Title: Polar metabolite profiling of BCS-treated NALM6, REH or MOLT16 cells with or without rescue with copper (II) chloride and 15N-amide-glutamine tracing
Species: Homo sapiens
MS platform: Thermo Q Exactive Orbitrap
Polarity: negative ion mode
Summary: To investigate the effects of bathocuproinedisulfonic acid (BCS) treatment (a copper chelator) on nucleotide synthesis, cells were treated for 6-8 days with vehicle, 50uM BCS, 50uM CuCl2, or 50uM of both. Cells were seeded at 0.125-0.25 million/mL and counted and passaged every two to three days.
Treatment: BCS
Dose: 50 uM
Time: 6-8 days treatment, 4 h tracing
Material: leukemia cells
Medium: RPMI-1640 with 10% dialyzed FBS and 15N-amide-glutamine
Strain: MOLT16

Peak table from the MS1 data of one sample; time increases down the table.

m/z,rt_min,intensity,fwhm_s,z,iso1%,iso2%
394.931,8.46,1.4e5,4,-,-,-
290.069,8.48,3.4e5,8,-,-,-
334.059,8.49,1.8e6,9,1,21,-
353.054,8.49,1.6e6,13,1,12,-
351.038,8.49,1.6e6,10,-,-,-
348.058,8.49,1.5e6,13,1,20,35
319.048,8.49,8.6e5,10,-,-,-
230.068,8.49,8.0e5,14,-,-,-
286.057,8.49,7.2e5,10,-,-,-
333.063,8.49,5.3e5,10,-,-,-
305.033,8.49,3.6e5,10,-,-,-
364.070,8.49,3.4e5,9,-,-,-
405.068,8.49,3.2e5,4,-,-,-
228.010,8.49,3.0e5,10,-,-,-
233.156,8.49,2.5e5,4,-,-,-
346.059,8.49,2.4e5,12,-,-,-
393.049,8.49,1.9e5,4,-,-,-
347.063,8.49,1.9e5,12,-,-,-
421.044,8.49,1.8e5,6,-,-,-
461.075,8.49,1.8e5,10,-,-,-
285.050,8.49,1.8e5,7,-,-,-
497.025,8.49,1.7e5,6,-,-,-
292.076,8.49,1.6e5,4,-,-,-
310.999,8.49,1.6e5,7,-,-,-
401.085,8.49,1.5e5,9,-,-,-
345.046,8.49,1.4e5,6,-,-,-
465.071,8.49,1.4e5,13,-,-,-
362.054,8.50,1.5e6,11,1,12,-
381.049,8.50,1.4e6,9,-,-,-
323.043,8.50,1.1e6,8,1,7,-
380.065,8.50,6.2e5,6,1,25,-
362.085,8.50,3.9e5,8,-,-,-
380.053,8.50,3.1e5,8,-,-,-
375.038,8.50,2.4e5,10,-,-,-
245.078,8.50,2.1e5,12,-,-,-
288.041,8.51,2.2e6,7,-,-,-
316.036,8.51,1.4e6,8,-,-,-
316.068,8.51,1.1e6,11,-,-,-
249.026,8.51,1.0e6,13,1,16,-
229.977,8.51,8.8e5,12,-,-,-
350.042,8.51,6.8e5,6,-,-,-
100.041,8.51,6.2e5,29,-,-,-
313.018,8.51,6.0e5,12,1,19,71
128.001,8.51,5.9e5,13,-,-,-
361.058,8.51,5.5e5,9,-,-,-
263.041,8.51,4.6e5,13,-,-,-
367.015,8.51,4.4e5,7,-,-,-
305.016,8.51,4.3e5,13,-,-,-
322.047,8.51,3.8e5,8,-,-,-
347.043,8.51,3.7e5,11,-,-,-
247.995,8.51,3.5e5,9,-,-,-
241.047,8.51,2.8e5,6,-,-,-
407.064,8.51,2.7e5,9,-,-,-
379.069,8.51,2.7e5,11,-,-,-
232.047,8.51,2.6e5,22,-,-,-
540.987,8.51,2.4e5,12,-,-,-
463.055,8.51,2.4e5,6,-,-,-
395.009,8.51,2.3e5,6,-,-,-
350.976,8.51,2.2e5,4,-,-,-
259.027,8.51,2.1e5,4,-,-,-
413.021,8.51,2.0e5,6,-,-,-
459.060,8.51,2.0e5,10,-,-,-
374.054,8.51,2.0e5,10,-,-,-
98.025,8.51,1.9e5,13,-,-,-
236.078,8.51,1.9e5,7,-,-,-
404.064,8.51,1.8e5,6,-,-,-
363.074,8.51,1.7e5,4,-,-,-
390.069,8.51,1.6e5,4,-,-,-
492.082,8.51,1.5e5,7,-,-,-
235.047,8.53,9.0e5,10,-,-,-
391.052,8.53,2.5e5,7,1,17,-
297.007,8.53,2.1e5,7,-,-,-
160.026,8.53,1.8e6,17,-,-,-
358.040,8.53,1.1e6,9,1,26,21
375.999,8.53,8.2e5,7,1,33,-
378.037,8.53,6.8e5,11,-,-,-
378.049,8.53,6.7e5,9,1,26,-
189.022,8.53,6.4e5,15,-,-,-
302.052,8.53,6.0e5,85,-,-,-
222.993,8.53,5.9e5,10,-,-,-
333.028,8.53,5.7e5,10,-,-,-
158.995,8.53,4.9e5,9,-,-,-
261.073,8.53,4.4e5,14,-,-,-
423.005,8.53,4.1e5,10,-,-,-
290.100,8.53,4.0e5,7,-,-,-
408.060,8.53,3.5e5,16,-,-,-
382.063,8.53,3.3e5,6,-,-,-
448.074,8.53,3.0e5,7,-,-,-
245.972,8.53,2.8e5,3,-,-,-
494.080,8.53,2.7e5,4,-,-,-
441.016,8.53,2.3e5,6,-,-,-
504.081,8.53,2.3e5,3,-,-,-
253.047,8.53,2.2e5,4,-,-,-
408.080,8.53,2.1e5,4,-,-,-
419.065,8.53,2.1e5,7,-,-,-
309.083,8.53,2.1e5,15,-,-,-
361.101,8.53,2.0e5,4,-,-,-
407.028,8.53,2.0e5,4,-,-,-
616.087,8.53,2.0e5,10,-,-,-
342.045,8.53,2.0e5,6,-,-,-
402.049,8.53,2.0e5,4,-,-,-
391.069,8.53,1.7e5,4,-,-,-
349.023,8.53,1.7e5,6,-,-,-
295.067,8.53,1.6e5,9,-,-,-
277.944,8.53,1.5e5,4,-,-,-
301.038,8.55,4.8e5,9,-,-,-
378.998,8.55,2.6e5,7,-,-,-
390.049,8.56,2.1e6,10,-,-,-
344.031,8.56,2.0e6,10,-,-,-
127.005,8.56,1.0e6,15,-,-,-
298.026,8.56,1.0e6,6,-,-,-
148.023,8.56,9.9e5,12,-,-,-
344.043,8.56,8.6e5,9,-,-,-
361.023,8.56,5.8e5,9,1,5,-
435.059,8.56,3.7e5,10,-,-,-
401.057,8.56,3.7e5,6,-,-,-
352.042,8.56,3.0e5,9,-,-,-
343.047,8.56,2.9e5,7,-,-,-
408.048,8.56,2.9e5,13,-,-,-
359.024,8.56,2.8e5,10,-,-,-
466.085,8.56,2.7e5,12,-,-,-
445.044,8.56,2.4e5,10,-,-,-
246.057,8.56,2.4e5,4,-,-,-
300.041,8.56,2.3e5,6,-,-,-
273.043,8.56,2.2e5,6,-,-,-
491.050,8.56,2.2e5,4,-,-,-
346.079,8.56,2.1e5,4,-,-,-
508.077,8.56,1.9e5,4,-,-,-
287.022,8.56,1.9e5,7,-,-,-
540.086,8.58,2.3e5,6,-,-,-
379.033,8.58,2.2e6,13,1,13,13
116.009,8.58,1.6e6,13,-,-,-
202.974,8.58,1.1e6,12,-,-,-
226.013,8.58,1.0e6,21,-,-,-
200.021,8.58,9.7e5,19,-,-,-
247.047,8.58,8.2e5,18,-,-,-
389.053,8.58,7.7e5,8,-,-,-
216.994,8.58,6.3e5,15,-,-,-
86.001,8.58,5.5e5,13,-,-,-
213.983,8.58,4.8e5,149,-,-,-
395.083,8.58,3.0e5,12,-,-,-
244.047,8.58,2.9e5,12,-,-,-
264.073,8.58,2.9e5,19,-,-,-
377.073,8.58,2.8e5,6,-,-,-
405.048,8.58,2.8e5,11,-,-,-
297.023,8.58,2.6e5,12,-,-,-
374.014,8.58,2.1e5,4,-,-,-
358.017,8.58,1.8e5,10,-,-,-
98.967,8.61,2.1e6,23,-,-,-
364.042,8.61,2.0e6,13,1,31,-
409.044,8.61,1.0e6,13,1,28,-
586.994,8.61,7.8e5,6,-,-,-
140.984,8.61,5.9e5,10,-,-,-
204.971,8.61,4.2e5,12,-,-,-
350.976,8.61,3.9e5,4,-,-,-
512.090,8.61,2.7e5,10,-,-,-
282.055,8.61,2.4e5,4,-,-,-
406.993,8.61,2.2e5,6,-,-,-
373.080,8.61,2.0e5,16,-,-,-
387.105,8.61,1.8e5,3,-,-,-
393.068,8.61,1.6e5,4,-,-,-
360.027,8.61,1.6e5,9,-,-,-
389.074,8.61,1.4e5,3,-,-,-
214.997,8.63,1.6e6,15,-,-,-
228.994,8.63,1.6e6,17,-,-,-
145.028,8.63,8.1e5,10,-,-,-
406.044,8.63,6.1e5,11,1,20,-
405.029,8.63,4.8e5,9,-,-,-
215.033,8.63,3.6e5,10,-,-,-
281.028,8.63,3.5e5,6,-,-,-
404.046,8.63,3.2e5,16,-,-,-
398.058,8.63,2.6e5,12,-,-,-
515.090,8.63,2.3e5,12,-,-,-
343.029,8.63,2.2e5,4,-,-,-
439.074,8.63,2.2e5,10,-,-,-
403.033,8.63,2.2e5,10,-,-,-
422.005,8.63,2.1e5,10,-,-,-
244.023,8.63,2.0e5,9,-,-,-
334.090,8.63,2.0e5,9,-,-,-
491.084,8.63,2.0e5,3,-,-,-
274.077,8.63,1.7e5,4,-,-,-
208.987,8.66,1.3e6,28,-,-,-
134.047,8.66,6.4e5,15,-,-,-
275.041,8.66,2.7e5,6,-,-,-
315.034,8.66,1.4e5,7,-,-,-
231.052,8.68,8.5e5,12,1,13,-
371.047,8.68,5.0e5,19,-,-,-
345.075,8.68,4.4e5,6,-,-,-
210.984,8.68,4.1e5,28,-,-,-
400.069,8.68,3.5e5,4,-,-,-
160.993,8.68,2.5e5,7,-,-,-
232.047,8.68,2.1e5,5,-,-,-
373.069,8.68,1.6e5,7,-,-,-
401.066,8.70,6.2e5,8,1,19,-
364.991,8.70,1.3e6,3,-,-,-
138.987,8.70,1.1e6,6,-,-,-
307.990,8.70,9.7e5,4,-,-,-
229.987,8.70,6.8e5,4,-,-,-
393.080,8.70,4.5e5,12,-,-,-
291.053,8.70,4.1e5,4,-,-,-
